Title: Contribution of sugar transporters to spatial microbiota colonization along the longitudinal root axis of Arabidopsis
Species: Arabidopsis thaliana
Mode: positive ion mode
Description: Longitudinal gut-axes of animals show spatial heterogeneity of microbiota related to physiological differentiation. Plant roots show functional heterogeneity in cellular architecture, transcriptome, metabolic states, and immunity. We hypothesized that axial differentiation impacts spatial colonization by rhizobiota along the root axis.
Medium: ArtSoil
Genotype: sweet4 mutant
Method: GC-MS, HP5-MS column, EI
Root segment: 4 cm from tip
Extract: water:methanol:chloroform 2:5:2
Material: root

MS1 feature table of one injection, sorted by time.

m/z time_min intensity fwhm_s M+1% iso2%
272.1 13.03 2.7e3 2 - -
144.0 13.03 2.2e3 2 - -
332.1 13.03 2.1e3 2 - -
135.0 13.03 2.0e3 4 - -
199.0 13.03 1.7e3 2 - -
305.1 13.03 1.7e3 2 - -
103.0 13.04 1.4e4 2 14 -
133.0 13.04 1.2e4 2 - -
243.1 13.04 8.3e3 2 - -
143.0 13.04 8.2e3 2 - -
161.0 13.04 5.4e3 2 18 -
116.0 13.04 4.4e3 2 - -
190.0 13.04 4.4e3 1 - -
171.0 13.04 4.2e3 2 - -
155.0 13.04 4.1e3 2 - -
245.1 13.04 3.9e3 2 28 -
317.1 13.04 3.7e3 2 29 -
81.0 13.04 3.2e3 2 - -
244.1 13.04 3.1e3 2 - -
273.0 13.04 2.7e3 2 26 25
169.0 13.04 2.6e3 1 - -
231.1 13.04 2.6e3 2 - -
159.0 13.04 2.5e3 2 - -
177.0 13.04 2.5e3 2 - -
119.0 13.04 2.3e3 2 - -
145.0 13.04 2.3e3 2 - -
183.0 13.04 2.1e3 2 - -
163.0 13.04 1.8e3 2 - -
117.0 13.04 8.6e3 2 - -
142.0 13.04 4.5e3 2 - -
157.0 13.04 3.1e3 3 - -
128.0 13.04 4.0e3 2 - -
260.1 13.05 1.2e4 2 27 14
242.2 13.06 8.9e3 2 - -
221.1 13.07 1.0e4 2 - -
295.1 13.07 3.8e3 2 - -
341.0 13.07 1.8e3 2 - -
223.0 13.07 1.8e3 2 - -
207.0 13.08 5.6e3 2 - -
281.0 13.08 3.6e3 2 25 22
222.0 13.08 3.1e3 2 - -
369.1 13.08 2.1e3 1 36 22
319.1 13.08 1.7e3 2 - -
173.0 13.09 2.3e3 2 - -
159.0 13.11 2.0e3 3 - -
197.1 13.13 4.1e3 6 - -
212.1 13.14 2.4e3 4 24 -
160.0 13.19 1.9e3 2 - -
299.0 13.22 2.6e3 2 34 -
81.0 13.25 1.8e3 3 - -
135.0 13.25 2.6e3 3 - -
231.1 13.25 2.0e3 3 - -
227.1 13.25 1.7e4 2 24 -
306.1 13.25 6.3e3 2 - -
72.1 13.25 4.9e3 3 - -
188.0 13.25 3.0e3 3 - -
230.1 13.25 2.8e3 2 - -
201.0 13.25 2.3e3 2 - -
222.0 13.25 2.0e3 3 - -
317.1 13.26 1.4e4 2 - -
157.0 13.26 1.2e4 2 - -
229.1 13.26 9.3e3 2 - -
278.1 13.26 7.3e3 2 - -
221.1 13.26 6.9e3 2 - -
422.2 13.26 5.8e3 2 - -
318.1 13.26 5.3e3 2 - -
305.1 13.26 4.5e3 2 - -
113.0 13.26 3.7e3 3 - -
279.1 13.26 3.6e3 2 29 -
161.0 13.26 2.9e3 2 - -
177.0 13.26 2.8e3 2 - -
271.1 13.26 2.4e3 1 - -
170.0 13.26 2.2e3 3 - -
292.1 13.26 2.1e3 2 - -
344.1 13.26 1.9e3 1 - -
175.0 13.26 5.6e3 3 - -
115.0 13.26 3.9e3 3 - -
119.0 13.26 3.5e3 3 - -
163.0 13.26 3.0e3 2 19 -
423.2 13.26 3.0e3 2 - -
158.0 13.26 2.9e3 2 - -
395.1 13.26 2.8e3 2 43 27
159.0 13.26 2.5e3 3 - -
116.0 13.26 9.5e3 3 - -
118.0 13.26 7.1e3 2 - -
143.0 13.26 5.1e3 3 - -
291.1 13.26 4.8e3 2 - -
145.0 13.26 3.5e3 3 - -
87.0 13.26 3.0e3 3 - -
99.0 13.26 2.7e3 3 - -
89.0 13.27 8.6e3 2 - -
100.0 13.27 8.4e3 3 - -
63.0 13.27 4.2e3 2 - -
91.0 13.27 4.0e3 3 - -
64.0 13.27 2.5e3 2 - -
102.0 13.27 1.5e4 2 - -
154.0 13.27 1.0e4 2 - -
76.0 13.27 9.0e3 3 - -
93.0 13.27 4.9e3 2 - -
160.0 13.27 4.7e3 2 - -
